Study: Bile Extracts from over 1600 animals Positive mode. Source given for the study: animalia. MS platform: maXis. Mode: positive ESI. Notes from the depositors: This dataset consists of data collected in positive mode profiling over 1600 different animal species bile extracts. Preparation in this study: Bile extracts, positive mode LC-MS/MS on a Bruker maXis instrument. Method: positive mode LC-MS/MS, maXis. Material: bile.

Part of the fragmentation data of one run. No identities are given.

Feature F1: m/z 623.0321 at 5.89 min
mz|Relative intensity
125.9925|0.06
204.9743|0.06
269.9286|0.05
274.9297|0.04
289.9389|0.08
292.9261|0.05
329.9513|0.04
331.9506|0.08
333.9500|0.05
349.9483|0.05
351.9588|0.11
353.9505|0.05
373.9581|0.05
393.9644|0.22
395.9675|0.04
413.9778|0.21
415.9728|0.14
455.9860|0.19
457.9853|0.05
475.9911|0.24
477.9866|0.36
478.9914|0.07
540.0066|1.00
541.0043|0.17
558.0150|0.34
623.0306|1.00

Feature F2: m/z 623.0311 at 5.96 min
mz|Relative intensity
287.9509|0.06
289.9427|0.06
290.9259|0.05
291.9371|0.05
311.9378|0.04
331.9477|0.14
333.9529|0.04
351.9612|0.11
352.9528|0.05
353.9583|0.05
373.9692|0.04
393.9724|0.21
395.9652|0.05
413.9767|0.20
415.9732|0.19
455.9884|0.20
457.9823|0.06
475.9905|0.26
477.9899|0.41
478.9925|0.04
540.0054|1.00
541.0123|0.11
558.0140|0.31
559.0126|0.05
602.0297|0.05
623.0297|0.81

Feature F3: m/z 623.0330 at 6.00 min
mz|Relative intensity
125.9920|0.05
206.9696|0.04
248.9839|0.04
269.9388|0.04
287.9492|0.06
289.9425|0.08
291.9416|0.04
329.9576|0.05
331.9542|0.12
351.9626|0.12
352.9488|0.05
353.9525|0.05
371.9704|0.04
393.9695|0.22
395.9742|0.07
413.9771|0.16
415.9657|0.17
455.9851|0.23
457.9837|0.06
475.9903|0.19
477.9860|0.43
540.0054|0.97
541.0084|0.10
542.0202|0.04
558.0162|0.49
559.0176|0.08
623.0327|1.00

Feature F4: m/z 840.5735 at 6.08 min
mz|Relative intensity
104.1071|0.67
119.0678|0.05
146.9765|0.08
174.1465|0.06
184.0698|0.16
185.0800|0.06
335.1927|0.05
485.0311|0.05
485.0693|0.06
485.1113|0.06
485.2633|0.89
486.2598|0.44
487.2650|0.05
532.3362|0.05
544.1898|0.07
544.3292|1.00
545.3353|0.28
546.3373|0.05

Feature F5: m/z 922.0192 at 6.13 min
mz|Relative intensity
104.1052|0.08
135.0025|0.08
184.0739|0.05
185.0893|0.03
277.0356|0.03
299.1914|0.04
308.0918|0.04
326.2302|0.03
372.1772|0.03
462.2697|0.03
544.3328|0.03
545.3083|0.03
549.2253|0.04
677.9702|0.07
922.0121|1.00

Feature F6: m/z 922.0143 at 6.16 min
mz|Relative intensity
104.1089|0.22
184.0718|0.12
303.2243|0.07
469.2614|0.05
532.3356|0.04
567.1212|0.04
644.0314|0.05
677.9762|0.06
727.5628|0.06
894.2591|0.04
922.0097|1.00

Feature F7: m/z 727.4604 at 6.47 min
mz|Relative intensity
184.0710|0.01
292.2198|0.01
487.2844|0.01
641.3498|0.01
727.4595|1.00

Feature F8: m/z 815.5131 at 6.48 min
mz|Relative intensity
184.0723|0.55
185.0764|0.04
487.2681|0.03
815.5132|1.00

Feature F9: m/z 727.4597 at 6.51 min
mz|Relative intensity
99.0409|0.01
123.1130|0.01
146.9741|0.01
184.0737|0.03
247.2021|0.01
262.9340|0.01
291.2422|0.01
375.2479|0.01
542.4973|0.01
543.4855|0.01
592.2473|0.01
617.8765|0.01
627.2935|0.01
666.4843|0.01
727.4614|1.00

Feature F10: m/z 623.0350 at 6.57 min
mz|Relative intensity
125.9923|0.07
204.9654|0.08
269.9361|0.05
283.0152|0.06
287.9509|0.06
289.9462|0.09
290.9191|0.05
309.9430|0.04
311.9437|0.04
329.9565|0.05
331.9550|0.13
333.9521|0.05
349.9625|0.05
351.9574|0.14
353.9525|0.05
373.9642|0.05
391.9682|0.04
393.9667|0.23
395.9660|0.05
411.9780|0.05
413.9717|0.12
415.9373|0.05
415.9730|0.16
416.9565|0.04
455.9905|0.25
457.9829|0.11
475.9970|0.22
477.9857|0.29
478.9764|0.06
540.0056|1.00
541.0121|0.15
557.9382|0.04
558.0208|0.34
559.0133|0.05
623.0311|0.93

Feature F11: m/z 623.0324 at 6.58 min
mz|Relative intensity
125.9931|0.07
204.9751|0.08
267.9423|0.05
269.9338|0.05
287.9500|0.04
289.9450|0.08
290.9236|0.07
291.9308|0.05
311.9474|0.05
331.9533|0.14
351.9583|0.09
352.9382|0.04
371.9710|0.05
373.9628|0.04
393.9668|0.21
395.9644|0.05
413.9785|0.21
415.9701|0.13
416.9607|0.05
455.9869|0.26
457.9724|0.05
475.9939|0.24
477.9875|0.46
478.9857|0.08
494.0002|0.04
539.8865|0.06
540.0024|1.00
541.0150|0.18
558.0121|0.33
602.0344|0.06
623.0334|0.88

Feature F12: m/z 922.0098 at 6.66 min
mz|Relative intensity
146.9854|0.07
184.0711|0.22
301.1484|0.11
302.1419|0.04
337.2723|0.04
341.3093|0.04
465.2376|0.04
601.4941|0.04
644.0009|0.05
922.0175|1.00

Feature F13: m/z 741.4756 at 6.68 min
mz|Relative intensity
117.0701|0.05
146.9812|0.06
149.0526|0.04
184.0707|0.35
200.9460|0.06
214.9433|0.04
239.1614|0.04
252.1276|0.04
255.9371|0.04
276.1909|0.04
293.2023|0.04
484.2030|0.05
546.3629|0.05
741.4708|1.00

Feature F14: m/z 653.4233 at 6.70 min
mz|Relative intensity
98.9859|0.02
123.1188|0.02
184.0767|0.20
233.1562|0.02
238.9723|0.02
250.1159|0.02
264.2606|0.03
294.9646|0.02
332.9661|0.04
365.1411|0.03
388.9944|0.03
404.8770|0.02
414.1558|0.03
479.3458|0.02
521.2826|0.02
610.3704|0.02
651.3558|0.02
653.4253|1.00

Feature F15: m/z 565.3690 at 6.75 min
mz|Relative intensity
125.0479|0.03
184.0388|0.03
184.0755|0.08
215.1078|0.04
258.0257|0.03
280.2325|0.03
309.1970|0.12
310.7530|0.03
565.3707|1.00

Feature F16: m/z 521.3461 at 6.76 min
mz|Relative intensity
104.1087|0.11
125.0008|0.09
146.9821|0.07
184.0714|1.00
301.1415|0.07
339.2819|0.08
521.3416|0.94

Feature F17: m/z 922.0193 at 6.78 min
mz|Relative intensity
105.1033|0.04
148.1157|0.05
184.0715|0.10
200.9552|0.04
204.0847|0.06
264.2886|0.04
290.0849|0.05
300.9288|0.04
301.0959|0.06
301.1436|0.16
337.2676|0.04
465.2180|0.04
530.4294|0.04
546.3558|0.04
677.9816|0.04
922.0212|1.00

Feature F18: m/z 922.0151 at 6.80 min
mz|Relative intensity
184.0606|0.15
301.1424|0.29
309.2187|0.05
337.2829|0.08
359.0249|0.05
571.9724|0.04
789.9482|0.05
789.9849|0.07
922.0071|1.00

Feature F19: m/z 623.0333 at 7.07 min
mz|Relative intensity
269.9344|0.04
289.9333|0.06
291.9290|0.05
331.9487|0.13
351.9586|0.07
353.9522|0.06
373.9668|0.06
393.9701|0.16
413.9779|0.15
415.9692|0.14
416.9590|0.05
455.9852|0.19
457.9852|0.06
475.9973|0.17
477.9906|0.38
478.9811|0.06
540.0032|1.00
541.0127|0.12
558.0174|0.30
559.0170|0.05
602.0248|0.04
623.0335|0.72

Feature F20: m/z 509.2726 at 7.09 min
mz|Relative intensity
121.1081|0.32
184.0255|0.38
184.0705|0.39
261.2300|0.33
301.1274|0.26
402.9247|0.27
453.2084|1.00
454.2170|0.44
493.3269|0.34
507.3459|0.28

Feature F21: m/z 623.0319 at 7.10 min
mz|Relative intensity
125.9890|0.04
269.9328|0.07
274.9338|0.04
287.9458|0.06
289.9476|0.07
290.9277|0.06
309.9543|0.05
329.9562|0.07
331.9500|0.09
333.9431|0.06
351.9620|0.14
352.9428|0.04
353.9521|0.07
393.9699|0.26
413.9736|0.13
414.9550|0.04
415.9696|0.15
455.9911|0.23
457.9840|0.08
475.9932|0.19
477.9840|0.36
540.0040|1.00
540.9936|0.11
542.0003|0.04
558.0135|0.30
559.0284|0.06
623.0356|0.81

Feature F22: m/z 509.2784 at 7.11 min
mz|Relative intensity
184.0724|0.06
453.1382|0.05
453.1785|0.05
453.2121|0.16
453.2570|0.06
507.2902|0.05
509.2769|1.00

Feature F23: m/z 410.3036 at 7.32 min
mz|Relative intensity
109.1068|0.05
121.0648|1.00
121.1005|0.05
122.0671|0.09
135.0805|0.40
136.0818|0.05
147.0850|0.05
149.0949|0.22
161.1434|0.05
164.1028|0.30
165.1078|0.07
176.1151|0.07
184.0711|0.36
191.1351|0.05
192.1744|0.08
205.1488|0.06
220.1318|0.05
220.1702|0.48
234.1619|0.04
234.1861|0.06
252.8859|0.04
264.2745|0.08
410.3014|0.64

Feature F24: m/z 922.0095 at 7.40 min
mz|Relative intensity
123.0851|0.07
134.9682|0.07
135.0025|0.07
176.1054|0.06
184.0723|0.39
244.9729|0.06
301.1423|0.17
538.8607|0.06
580.2561|0.06
642.1866|0.06
643.9915|0.07
645.0389|0.06
808.5993|0.09
810.6244|0.06
922.0079|1.00

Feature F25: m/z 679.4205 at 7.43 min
mz|Relative intensity
124.9962|0.02
135.0028|0.04
136.0090|0.01
184.0722|0.18
200.9512|0.02
203.7659|0.01
222.8918|0.01
239.0705|0.01
275.0124|0.01
276.1913|0.01
367.2810|0.01
425.2027|0.02
677.4072|0.02
679.4182|1.00

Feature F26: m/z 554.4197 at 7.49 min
mz|Relative intensity
121.0649|0.31
135.0801|0.10
149.0919|0.08
184.0672|0.05
191.1430|0.14
208.1671|0.07
276.1961|1.00
277.1982|0.25
294.2048|0.21

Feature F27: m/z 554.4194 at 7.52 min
mz|Relative intensity
121.0642|0.16
135.0787|0.08
149.0973|0.07
175.0620|0.04
184.0730|0.07
191.1208|0.05
191.1438|0.13
192.1506|0.06
208.1624|0.07
276.1194|0.04
276.1448|0.06
276.1945|0.83
277.2005|0.14
278.1949|0.05
294.1520|0.06
294.2035|0.30
295.2092|0.15
296.2203|0.04
301.2111|1.00
302.2144|0.11
313.1834|0.06
331.2154|0.10
336.1413|0.06

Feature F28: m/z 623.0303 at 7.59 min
mz|Relative intensity
125.9911|0.07
184.0714|0.05
245.9392|0.09
247.9277|0.04
248.9186|0.04
269.9383|0.08
287.9464|0.06
289.9448|0.09
290.9258|0.04
311.9455|0.06
329.9546|0.07
331.9453|0.13
333.9416|0.04
349.9657|0.05
351.9619|0.11
352.9428|0.06
353.9556|0.09
373.9579|0.08
393.9696|0.26
395.9700|0.06
411.9875|0.05
413.9777|0.20
414.9731|0.05
415.9717|0.23
455.9853|0.21
457.9773|0.08
475.9906|0.21
476.9622|0.05
477.9878|0.45
478.9830|0.08
540.0026|0.99
541.0079|0.10
557.9472|0.09
558.0139|0.40
559.0095|0.08
623.0287|1.00

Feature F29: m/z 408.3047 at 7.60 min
mz|Relative intensity
98.9867|0.05
109.1054|0.07
131.0097|0.05
184.0053|0.09
184.0339|0.10
184.0724|1.00
194.1921|0.05
264.2617|0.50
265.2596|0.06
307.1361|0.06
321.2220|0.08
343.2270|0.07
357.2184|0.07

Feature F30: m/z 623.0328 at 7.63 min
mz|Relative intensity
184.0679|0.07
204.9759|0.05
245.9370|0.06
274.9314|0.06
287.9426|0.07
289.9365|0.06
290.9293|0.07
291.9220|0.05
311.9545|0.07
329.9522|0.07
331.9586|0.07
333.9391|0.06
351.9627|0.11
352.9493|0.08
353.9580|0.08
373.9647|0.09
393.9676|0.23
395.9654|0.07
413.9779|0.18
415.9736|0.22
416.9659|0.05
455.9884|0.29
457.9870|0.09
475.9901|0.20
476.9951|0.06
477.9917|0.43
478.9854|0.05
539.9121|0.09
540.0080|0.98
540.9644|0.06
541.0089|0.10
558.0185|0.38
559.0172|0.06
602.0306|0.05
620.4296|0.06
623.0284|1.00

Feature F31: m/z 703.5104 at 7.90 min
mz|Relative intensity
138.9985|0.05
184.0725|0.56
251.1272|0.24
252.1273|0.05
363.2469|1.00
364.2028|0.05
364.2498|0.25
365.1294|0.05
365.2599|0.07

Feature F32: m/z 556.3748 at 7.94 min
mz|Relative intensity
158.9647|0.02
184.0729|0.04
200.9489|0.02
216.9088|0.02
226.9456|0.02
325.1276|0.02
556.3744|1.00

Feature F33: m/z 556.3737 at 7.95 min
mz|Relative intensity
95.0887|0.03
184.0732|0.06
256.2516|0.03
267.2419|0.03
286.1891|0.02
556.3751|1.00

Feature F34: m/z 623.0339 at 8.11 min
mz|Relative intensity
125.9926|0.08
158.9626|0.05
216.9151|0.05
226.9553|0.05
248.9803|0.07
269.9336|0.08
287.9560|0.07
289.9323|0.04
289.9524|0.05
290.0114|0.07
290.9232|0.10
291.9409|0.06
292.9329|0.05
309.9544|0.05
329.9482|0.06
331.9536|0.10
349.9613|0.05
351.9630|0.16
352.9453|0.06
353.9471|0.05
354.9420|0.05
393.9663|0.22
394.9559|0.05
411.9717|0.06
413.9772|0.17
415.9805|0.17
455.9818|0.20
456.9884|0.04
475.9939|0.34
477.9841|0.45
478.9799|0.09
495.9724|0.05
540.0031|1.00
541.0017|0.16
558.0181|0.32
623.0338|0.93

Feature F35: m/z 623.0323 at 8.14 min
mz|Relative intensity
125.9989|0.05
204.9785|0.09
216.9216|0.05
245.9279|0.09
248.9795|0.05
274.9304|0.08
287.9571|0.07
289.9252|0.07
289.9502|0.08
290.9365|0.09
291.9382|0.08
309.9515|0.06
311.9374|0.06
331.9499|0.22
333.9500|0.06
351.9587|0.14
353.9660|0.08
371.9711|0.06
373.9532|0.11
391.9634|0.06
393.9684|0.23
395.9689|0.08
413.9728|0.14
414.9778|0.05
415.9745|0.14
455.9913|0.19
457.9749|0.11
475.9933|0.30
477.9402|0.09
477.9859|0.37
478.9871|0.07
540.0046|0.88
541.0172|0.07
558.0164|0.27
559.0083|0.06
623.0351|1.00

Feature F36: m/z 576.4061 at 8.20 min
mz|Relative intensity
119.0841|0.01
121.0501|0.02
149.1388|0.04
151.1076|0.02
158.9577|0.01
176.0607|0.01
184.0714|0.02
184.8880|0.02
193.1556|0.01
203.1854|0.02
231.2092|0.01
236.9304|0.02
241.1862|0.01
263.2299|0.02
276.1955|0.15
277.2086|0.04
295.2184|0.01
298.1780|0.27
299.1382|0.01
299.1791|0.06
576.4020|1.00

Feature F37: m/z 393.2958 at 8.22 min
mz|Relative intensity
125.0015|0.07
148.9860|0.06
149.0219|1.00
150.0266|0.11
184.0403|0.06
184.0732|0.37
224.1133|0.05
264.2684|0.20
281.1635|0.16
393.2938|0.52

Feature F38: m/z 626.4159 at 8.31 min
mz|Relative intensity
276.1943|0.21
277.1856|0.03
298.1750|0.63
299.1788|0.12
351.2327|0.03
623.0396|0.06
626.4152|1.00

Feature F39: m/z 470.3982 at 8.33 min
mz|Relative intensity
121.0651|1.00
122.0683|0.08
135.0796|0.32
149.0959|0.29
191.1418|0.56
192.1446|0.07
208.1686|0.24

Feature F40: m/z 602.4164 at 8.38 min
mz|Relative intensity
121.0633|0.03
200.9516|0.02
276.1928|0.16
277.1901|0.03
298.1762|0.50
299.1812|0.09
602.4173|1.00
